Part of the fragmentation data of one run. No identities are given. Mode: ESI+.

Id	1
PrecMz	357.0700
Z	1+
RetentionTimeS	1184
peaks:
1. 233.1052/6
2. 266.9573/33
3. 267.9580/44
4. 268.9704/100
5. 270.9809/4
6. 285.0127/5
7. 286.1046/5
8. 286.9867/13
9. 301.1282/10
10. 315.1699/4
11. 329.2625/3
12. 338.3025/4
13. 339.2151/20
14. 340.0256/4
15. 341.0055/12

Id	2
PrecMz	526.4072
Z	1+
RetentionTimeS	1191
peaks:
1. 211.0220/6
2. 267.1128/4
3. 326.1617/8
4. 344.1723/100
5. 385.2430/13
6. 469.1197/7
7. 470.1114/23
8. 471.1587/7
9. 508.3316/19
10. 509.3768/14

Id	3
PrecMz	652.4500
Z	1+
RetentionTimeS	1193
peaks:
1. 184.0116/100
2. 184.9893/31
3. 185.9884/11
4. 634.5006/6
5. 635.3829/7

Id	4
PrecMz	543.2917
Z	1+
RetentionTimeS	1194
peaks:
1. 195.0636/28
2. 196.0984/25
3. 197.1389/11
4. 221.0792/13
5. 281.1306/33
6. 282.1417/59
7. 283.1599/51
8. 284.1468/6
9. 358.1980/23
10. 359.2128/94
11. 360.2012/100
12. 361.1816/19
13. 365.1739/16
14. 381.1445/10
15. 473.3042/7
16. 487.2475/38
17. 498.4435/6
18. 507.2729/6
19. 508.3471/13
20. 524.5151/10
21. 525.3741/44
22. 526.3285/27

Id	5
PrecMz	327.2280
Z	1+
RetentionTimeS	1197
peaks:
1. 133.0663/8
2. 135.0419/8
3. 175.0689/7
4. 201.1210/5
5. 211.1383/7
6. 215.1458/7
7. 239.2113/7
8. 245.1453/9
9. 250.9592/33
10. 253.2500/5
11. 257.1569/6
12. 267.2807/9
13. 269.1843/5
14. 271.1446/57
15. 281.1590/21
16. 283.2492/9
17. 285.2336/15
18. 291.2086/10
19. 299.1925/17
20. 308.3757/11
21. 309.2143/100
22. 310.2219/7

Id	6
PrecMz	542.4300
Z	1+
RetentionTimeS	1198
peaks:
1. 97.1327/9
2. 98.9160/9
3. 136.8454/7
4. 139.0466/8
5. 195.1380/64
6. 196.1410/39
7. 217.7737/12
8. 281.1761/18
9. 282.1778/22
10. 345.0572/8
11. 358.2263/9
12. 359.2246/14
13. 542.4315/100

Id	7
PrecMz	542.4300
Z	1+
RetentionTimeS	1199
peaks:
1. 138.9957/5
2. 149.0887/6
3. 150.0645/3
4. 151.0853/5
5. 167.0832/4
6. 195.0773/57
7. 196.0820/38
8. 197.0862/7
9. 281.1410/89
10. 282.1372/100
11. 283.1318/22
12. 311.2643/4
13. 358.2048/52
14. 359.2077/88
15. 360.2046/29
16. 367.2032/6
17. 493.4281/7
18. 497.4124/4
19. 523.4361/8
20. 524.3680/8
21. 525.3540/12
22. 542.4273/79

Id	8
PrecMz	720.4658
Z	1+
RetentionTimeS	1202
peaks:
1. 184.0234/93
2. 259.1893/9
3. 521.4730/5
4. 535.5375/16
5. 543.2605/13
6. 579.5005/15
7. 581.3199/10
8. 599.3484/21
9. 614.4307/6
10. 622.4692/7
11. 637.5122/93
12. 638.2422/6
13. 655.4069/100
14. 660.6904/8
15. 664.4370/5
16. 676.4241/5
17. 684.4885/35
18. 685.4044/12
19. 690.5508/5
20. 702.4440/31
21. 703.4467/19
22. 711.4533/6

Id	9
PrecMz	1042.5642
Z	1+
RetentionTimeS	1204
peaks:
1. 289.1116/20
2. 493.2354/53
3. 573.3474/16
4. 737.4316/3
5. 759.4661/3
6. 777.4097/100
7. 857.4561/30
8. 909.4196/7
9. 927.4918/6
10. 1025.6161/8

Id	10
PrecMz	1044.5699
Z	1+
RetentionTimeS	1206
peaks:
1. 289.1758/16
2. 290.1544/12
3. 291.1746/4
4. 493.2756/29
5. 494.2637/38
6. 495.3434/20
7. 573.3931/7
8. 574.3837/10
9. 575.3719/8
10. 739.2594/4
11. 777.4632/12
12. 778.4960/62
13. 779.4536/100
14. 858.5884/11
15. 859.5798/37
16. 910.5073/3
17. 911.4689/7
18. 929.5272/8
19. 1026.8578/7
20. 1027.5316/19

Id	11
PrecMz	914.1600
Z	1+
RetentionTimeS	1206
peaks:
1. 339.9927/11
2. 341.9912/6
3. 538.1122/82
4. 539.1650/22
5. 540.1299/100
6. 556.1301/7
7. 557.2053/3
8. 558.2231/10
9. 896.3485/6
10. 897.1694/23

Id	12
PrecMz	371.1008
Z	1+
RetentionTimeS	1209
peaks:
1. 91.0574/14
2. 226.2528/10
3. 241.0848/5
4. 266.9991/4
5. 268.9778/6
6. 285.0092/100
7. 297.1480/91
8. 298.1558/11
9. 299.0611/4
10. 315.1583/14
11. 325.2156/14
12. 338.2234/6
13. 353.2119/4
14. 355.0695/40

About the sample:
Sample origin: Homo sapiens
Instrument: LTQ Orbitrap Velos
Preparation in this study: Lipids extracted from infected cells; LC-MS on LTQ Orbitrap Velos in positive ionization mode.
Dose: MOI 5
Treatment: icSARS-CoV delta ORF6 mutant infection
Time: 60 h post-infection
Material: cells
Strain: 2B4
Method: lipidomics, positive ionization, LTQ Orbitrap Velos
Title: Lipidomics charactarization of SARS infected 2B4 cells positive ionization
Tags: proteomics
